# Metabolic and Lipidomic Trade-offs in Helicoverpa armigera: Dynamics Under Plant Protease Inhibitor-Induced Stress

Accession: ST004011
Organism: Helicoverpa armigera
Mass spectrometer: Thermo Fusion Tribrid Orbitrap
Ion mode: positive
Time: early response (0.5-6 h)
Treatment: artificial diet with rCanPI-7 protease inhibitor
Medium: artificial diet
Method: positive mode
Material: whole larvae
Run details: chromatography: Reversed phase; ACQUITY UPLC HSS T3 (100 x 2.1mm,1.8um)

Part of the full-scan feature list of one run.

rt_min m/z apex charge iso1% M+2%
8.76 798.565 4.1e6 1 50 -
8.91 482.363 1.5e6 1 36 6
8.94 381.373 3.6e6 1 28 4
8.97 687.532 1.0e7 1 46 1
8.97 709.513 1.4e6 1 47 12
9.03 556.530 2.6e6 1 35 6
9.06 612.520 2.6e6 1 41 7
9.19 736.492 1.5e6 1 46 10
9.19 617.476 1.3e6 1 39 -
9.25 502.426 1.3e7 1 35 6
9.25 778.539 9.2e6 1 50 13
9.25 507.381 3.8e6 1 38 7
9.25 425.378 1.6e6 1 30 6
9.37 556.530 5.1e6 1 37 7
9.40 800.581 5.1e6 1 47 -
9.40 675.518 3.7e6 1 41 9
9.40 876.560 1.6e6 1 51 13
9.43 774.565 1.3e6 1 48 -
9.47 559.473 2.1e6 1 46 9
9.47 655.492 1.3e6 1 45 12
9.50 673.528 5.3e6 1 41 11
9.50 599.465 2.9e6 1 41 8
9.50 577.483 1.7e6 1 41 7
9.62 728.523 4.4e6 1 44 9
9.62 653.476 2.4e6 1 45 -
9.62 788.544 1.6e6 1 36 8
9.65 663.531 6.5e6 1 38 8
9.65 512.496 4.7e6 1 28 -
9.65 512.484 2.8e6 1 31 -
9.65 512.482 2.7e6 1 33 -
9.65 685.513 1.2e6 1 44 -
9.68 512.504 3.4e8 1 35 7
9.68 689.547 8.7e6 1 43 10
9.68 711.529 2.1e6 - - -
9.68 534.486 1.5e6 1 35 -
9.80 754.539 1.6e7 1 46 12
9.80 804.555 7.4e6 1 54 14
9.80 597.449 3.6e6 1 42 -
9.80 776.521 1.8e6 1 53 -
9.80 782.471 1.3e6 1 43 -
9.84 738.508 5.6e7 1 46 11
9.84 431.352 8.0e6 1 30 6
9.84 575.467 5.0e6 1 40 6
9.84 760.490 3.7e6 1 46 11
9.84 633.497 2.7e6 1 33 10
9.90 780.555 4.2e8 1 48 13
9.90 802.536 2.9e7 1 53 8
9.90 852.561 4.3e6 1 45 14
9.90 870.524 2.2e6 1 68 15
9.90 781.515 1.4e6 1 25 -
9.93 675.544 4.0e7 1 43 9
9.93 592.494 1.1e7 1 39 -
9.93 697.526 2.9e6 1 45 8
9.93 665.547 1.6e6 1 47 10
9.93 803.038 1.5e6 1 22 -
9.99 409.404 2.4e6 1 32 -
10.02 584.562 1.8e6 1 37 11
10.05 471.384 5.3e6 1 36 5
10.05 506.421 1.2e6 1 38 -
10.08 535.472 1.7e6 1 36 8
10.08 687.544 1.5e6 1 44 -
10.12 764.544 3.8e6 1 43 11
10.12 688.492 1.7e6 1 49 9
10.12 553.483 1.4e6 1 35 -
10.15 650.536 8.5e6 1 45 8
10.15 717.555 5.0e6 1 44 9
10.18 596.526 5.3e6 1 42 7
10.18 768.555 5.1e6 1 46 13
10.18 655.491 4.8e6 1 44 6
10.18 579.499 4.7e6 1 34 7
10.18 878.576 4.5e6 1 52 15
10.18 601.481 4.3e6 1 40 8
10.18 691.563 1.6e6 1 39 9
10.21 786.528 2.2e6 1 54 -
10.24 743.542 2.7e6 - - -
10.27 526.520 1.3e6 1 41 -
10.30 752.521 4.6e6 1 43 -
10.33 730.539 5.0e7 1 44 11
10.33 561.488 5.6e6 1 37 -
10.33 778.537 4.4e6 1 44 -
10.33 677.561 2.5e6 1 45 10
10.33 396.420 2.1e6 - - -
10.33 764.523 1.4e6 1 49 -
10.33 647.513 1.2e6 1 31 -
10.37 756.554 1.0e8 1 46 11
10.37 762.505 8.2e6 1 41 -
10.37 568.494 5.1e6 1 33 -
10.37 551.467 4.2e6 1 44 -
10.37 659.512 4.0e6 1 38 11
10.37 736.490 2.6e6 1 50 -
10.37 802.596 1.6e6 1 51 11
10.37 295.227 1.2e6 1 28 -
10.40 740.523 2.7e8 1 45 11
10.40 714.507 8.4e7 1 45 10
10.40 806.571 4.4e6 1 50 -
10.43 689.560 7.8e6 1 30 -
10.43 599.504 2.3e6 1 27 -
10.43 202.078 1.7e6 - - -
10.43 740.562 1.6e6 - - -
10.45 584.562 1.2e6 1 60 -
10.48 782.529 1.4e7 1 42 11
10.48 759.564 2.3e6 - - -
10.51 719.571 4.1e6 1 44 -
10.51 794.061 2.0e6 - - -
10.54 782.571 1.9e9 1 48 12
10.54 701.560 3.5e7 1 43 -
10.54 577.483 3.3e6 1 48 -
10.57 782.516 4.2e6 1 44 -
10.57 1184.341 2.1e6 2 141 -
10.57 731.572 1.7e6 1 65 -
10.57 789.103 1.2e6 - - -
10.60 782.614 7.6e6 1 47 -
10.60 782.638 1.9e6 - - -
10.62 596.526 6.3e6 1 32 -
10.62 703.567 3.3e6 - - -
10.62 793.559 2.7e6 1 52 -
10.62 702.507 2.0e6 1 53 -
10.62 1185.345 2.0e6 - - -
10.62 570.510 1.9e6 1 42 -
10.62 782.493 1.6e6 - - -
10.62 1185.847 1.3e6 - - -
10.65 880.591 1.3e7 1 43 12
10.65 864.567 1.4e6 - - -
10.68 796.592 1.5e6 1 71 -
10.74 661.528 1.9e7 1 44 8
10.74 626.536 1.9e6 - - -
10.74 603.535 1.3e6 - - -
10.74 683.511 1.2e6 1 35 -
10.77 744.554 3.0e7 1 45 11
10.77 652.551 6.0e6 1 48 13
10.77 1194.819 3.5e6 1 99 41
10.77 606.509 2.2e6 1 41 -
10.77 805.054 2.1e6 - - -
10.77 1195.332 1.6e6 2 221 -
10.77 563.504 1.4e6 1 50 -
10.77 492.478 1.3e6 1 34 -
10.77 820.527 1.3e6 1 56 -
10.77 872.538 1.3e6 1 72 -
10.80 804.552 4.9e7 1 50 13
10.80 532.436 9.2e6 1 35 9
10.80 808.585 4.3e6 1 49 16
10.80 728.523 3.4e6 1 44 -
10.80 778.536 3.0e6 1 34 -
10.80 690.508 2.1e6 1 37 -
10.80 510.488 1.9e6 1 33 -
10.82 540.535 1.6e8 1 37 7
10.82 594.509 6.9e6 1 41 -
10.82 486.394 4.9e6 1 27 -
10.82 534.488 2.3e6 1 45 -
10.82 766.536 2.2e6 1 49 -
10.82 599.465 1.9e6 1 31 -
10.82 792.551 1.5e6 - - -
10.85 770.570 2.1e7 1 47 14
10.88 788.543 6.3e6 1 45 16
10.88 724.528 2.7e6 1 36 -
10.88 703.539 1.5e6 1 49 -
10.91 716.523 2.3e8 1 43 10
10.91 738.505 9.5e6 1 39 -
10.91 566.551 2.4e6 1 32 7
10.91 706.539 2.4e6 1 44 -
10.91 575.504 1.6e6 1 37 -
10.94 725.557 2.9e6 1 43 11
10.94 724.573 2.4e6 1 41 51
10.97 742.539 2.6e8 1 45 12
10.97 703.575 1.7e8 1 43 10
11.00 732.554 2.8e7 1 45 11
11.00 764.520 5.4e6 1 42 -
11.00 733.585 3.2e6 1 44 -
11.00 742.578 1.3e6 - - -
11.06 745.586 1.4e7 1 47 12
11.06 715.576 3.7e6 1 45 -
11.06 729.591 1.9e6 - - -
11.09 758.570 9.8e8 1 45 12
11.09 780.553 1.3e7 1 45 -
11.09 279.232 2.3e6 - - -
11.14 632.525 4.0e6 1 46 -
11.14 768.554 1.9e6 1 74 -
11.14 882.608 1.8e6 1 48 -
11.14 783.071 1.4e6 - - -
11.17 784.586 1.1e9 1 48 13
11.17 785.545 4.1e6 1 30 -
11.17 518.493 2.2e6 1 41 -
11.17 654.567 1.4e6 1 56 -
11.17 675.544 1.2e6 - - -
11.20 1162.353 1.2e6 - - -
11.23 784.543 6.8e6 1 62 18
11.23 784.629 4.6e6 1 49 -
11.23 784.641 2.5e6 1 45 -
11.23 687.544 2.4e6 1 47 -
11.23 705.555 1.5e6 - - -
11.23 1174.357 1.2e6 2 169 -
11.26 730.538 9.2e6 1 42 -
11.26 705.592 4.4e6 1 45 -
11.26 784.531 2.7e6 1 50 -
11.29 784.552 9.5e6 1 44 10
11.29 784.519 1.4e6 1 50 -
11.34 795.576 1.7e6 2 74 -
11.37 806.567 2.1e7 1 48 -
11.37 794.060 1.3e6 - - -
11.37 700.528 1.2e6 1 49 -
